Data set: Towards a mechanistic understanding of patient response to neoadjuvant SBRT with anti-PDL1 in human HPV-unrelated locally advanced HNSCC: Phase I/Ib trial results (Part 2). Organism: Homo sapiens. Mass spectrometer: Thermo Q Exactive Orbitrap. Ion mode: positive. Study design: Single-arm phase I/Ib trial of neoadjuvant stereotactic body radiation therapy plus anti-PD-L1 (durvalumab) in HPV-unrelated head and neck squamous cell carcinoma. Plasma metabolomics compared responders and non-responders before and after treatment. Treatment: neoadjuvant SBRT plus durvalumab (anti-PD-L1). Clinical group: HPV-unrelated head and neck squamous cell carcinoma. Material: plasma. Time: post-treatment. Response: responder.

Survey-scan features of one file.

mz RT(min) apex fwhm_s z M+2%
166.086 0.69 1.1e7 2 1 -
120.081 0.69 4.9e6 1 1 -
205.097 0.69 3.0e6 3 1 -
217.104 0.69 7.0e5 2 - -
188.071 0.69 4.0e6 2 1 -
172.133 0.69 3.3e6 3 1 -
154.123 0.69 4.6e5 2 - -
185.115 0.69 4.3e5 2 - -
227.079 0.69 3.9e5 2 - -
98.984 0.70 2.3e6 6 - -
142.948 0.71 9.6e5 3 - -
164.930 0.71 6.0e5 2 - -
167.013 0.71 5.8e5 8 - -
258.110 0.71 5.1e5 3 - -
261.131 0.71 4.5e5 2 - -
371.997 0.71 4.3e5 2 - -
435.038 0.71 3.9e5 4 - -
367.991 0.71 1.2e6 5 1 -
389.973 0.71 5.5e5 2 - -
403.967 0.71 4.8e5 4 - -
140.011 0.73 4.9e5 6 - -
177.102 0.74 3.7e6 2 1 -
83.060 0.75 1.8e7 9 1 -
84.081 0.75 1.6e7 10 1 -
381.986 0.75 1.8e6 6 1 29
170.096 0.75 1.1e6 71 - -
146.027 0.75 8.5e5 4 - -
171.149 0.75 4.3e5 72 1 -
102.034 0.76 8.3e5 5 - -
331.045 0.76 6.8e5 7 - -
212.143 0.76 5.9e5 71 - -
236.096 0.76 3.9e5 14 1 -
247.092 0.77 1.5e6 9 1 -
585.188 0.77 1.3e6 7 - -
235.092 0.77 4.9e6 17 - -
189.087 0.77 4.5e6 14 1 -
187.071 0.78 7.1e5 17 1 -
143.081 0.79 4.3e5 16 - -
317.056 0.80 9.5e5 8 1 -
74.060 0.80 6.4e6 10 1 -
